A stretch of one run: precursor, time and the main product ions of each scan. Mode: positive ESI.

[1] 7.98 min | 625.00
**Large** 149.024, 207.066, 229.048, 280.206, 362.284, 411.199, 412.202, 563.376, 601.131, 602.134

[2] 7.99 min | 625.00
**Large** 149.024, 207.066, 229.047, 280.207, 362.284, 411.199, 412.203, 563.376, 601.131, 602.135

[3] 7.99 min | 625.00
**Large** 149.024, 207.066, 229.048, 280.207, 281.209, 362.284, 363.287, 411.199, 601.131, 602.135

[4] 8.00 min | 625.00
**Large** 149.024, 207.066, 280.206, 362.284, 363.287, 411.198, 437.193, 601.131, 602.134
**Small** 281.208

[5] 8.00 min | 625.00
**Large** 280.206, 362.284, 363.289, 411.198, 437.193, 601.131
**Small** 149.023, 207.065, 281.210, 602.134

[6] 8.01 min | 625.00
**Large** 280.206, 362.284, 363.287, 411.199, 437.193, 601.131
**Small** 119.086, 207.065, 281.209, 602.135

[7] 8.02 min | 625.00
**Large** 119.086, 207.065, 280.206, 281.208, 362.284, 363.288, 411.199, 412.202, 437.193, 601.131

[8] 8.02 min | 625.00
**Large** 280.205, 362.284, 363.287, 399.199, 409.184, 411.199, 412.202, 437.193, 563.376, 601.131

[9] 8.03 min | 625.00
**Large** 280.206, 362.284, 399.199, 411.199, 412.202, 437.194
**Small** 177.128, 205.122, 563.376, 601.131

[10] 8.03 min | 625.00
**Large** 399.199, 411.199, 412.202
**Small** 177.127, 205.122, 265.144, 280.205, 314.284, 362.284, 563.375

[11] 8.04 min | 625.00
**Large** 353.172, 411.200, 412.202
**Small** 177.127, 205.123, 265.144, 314.284, 399.199, 411.404, 563.375

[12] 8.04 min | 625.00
**Large** 353.172, 411.199, 412.202
**Small** 177.127, 205.122, 265.144, 314.284, 354.176, 399.199, 437.194

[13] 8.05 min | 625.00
**Large** 189.091, 353.173, 354.176, 411.199, 412.202
**Small** 177.127, 205.122, 375.154, 399.199, 437.194

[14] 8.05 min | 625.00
**Large** 189.091, 353.172, 354.176, 375.154, 411.199, 412.202
**Small** 211.075, 268.264, 285.186, 399.199

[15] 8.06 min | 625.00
**Large** 189.091, 268.264, 353.173, 354.176, 411.199
**Small** 171.081, 211.076, 285.185, 375.155, 399.199

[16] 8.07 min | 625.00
**Large** 189.091, 268.264, 353.173, 354.176, 411.199
**Small** 211.075, 269.267, 285.185, 375.154, 473.301

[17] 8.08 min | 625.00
**Large** 268.264, 353.172, 354.176, 411.199
**Small** 189.091, 269.268, 285.185, 412.202, 451.320, 473.302

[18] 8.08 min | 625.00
**Large** 189.091, 268.264, 269.267, 353.173, 354.177, 411.200, 412.203, 473.302
**Small** 325.178, 451.320

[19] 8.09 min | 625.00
**Large** 189.091, 268.264, 269.267, 353.172, 354.176, 411.199, 412.202, 473.301
**Small** 351.157, 451.319

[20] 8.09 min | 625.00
**Large** 268.264, 269.267, 351.157, 353.173, 411.199, 412.203
**Small** 177.127, 205.122, 325.178, 473.302

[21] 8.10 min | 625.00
**Large** 268.264, 351.157, 353.173, 411.199, 412.202
**Small** 177.128, 205.122, 211.112, 265.145, 269.267

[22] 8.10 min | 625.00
**Large** 268.264, 351.157, 411.199, 412.203
**Small** 211.112, 299.200, 314.284, 353.172, 387.158, 399.200

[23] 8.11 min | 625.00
**Large** 211.112, 268.264, 299.200, 314.284, 351.157, 387.158, 411.199, 412.203
**Small** 399.199, 561.359

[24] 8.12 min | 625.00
**Large** 211.112, 283.170, 299.200, 314.285, 323.162, 387.158, 409.184, 411.199, 412.202, 561.359

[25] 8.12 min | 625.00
**Large** 187.076, 211.112, 227.107, 283.170, 299.200, 314.284, 323.162, 387.158, 411.199, 561.357

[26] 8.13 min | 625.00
**Large** 187.076, 211.112, 227.107, 283.170, 299.200, 314.284, 323.162, 324.165, 345.144, 411.199

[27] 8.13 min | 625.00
**Large** 187.076, 211.112, 227.106, 283.170, 299.200, 323.162, 324.165, 345.144, 378.279, 411.199

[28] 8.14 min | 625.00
**Large** 187.076, 211.112, 227.107, 283.169, 299.200, 323.162, 324.165, 345.144, 378.279, 411.199

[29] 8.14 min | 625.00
**Large** 187.076, 211.112, 283.169, 296.201, 299.200, 323.162, 345.144, 378.279, 379.281, 411.199

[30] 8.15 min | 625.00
**Large** 187.075, 211.112, 283.170, 296.201, 299.201, 323.162, 378.279, 379.281, 411.199, 412.203

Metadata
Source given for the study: cover crops
Study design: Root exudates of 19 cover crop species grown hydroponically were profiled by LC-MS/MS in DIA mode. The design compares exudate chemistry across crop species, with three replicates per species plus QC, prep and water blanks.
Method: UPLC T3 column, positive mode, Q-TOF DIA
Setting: hydroponic
Material: root exudate
Study: CoverCrop RootExudates LCMS/MS DIA
Keywords: cover crops, root exudates
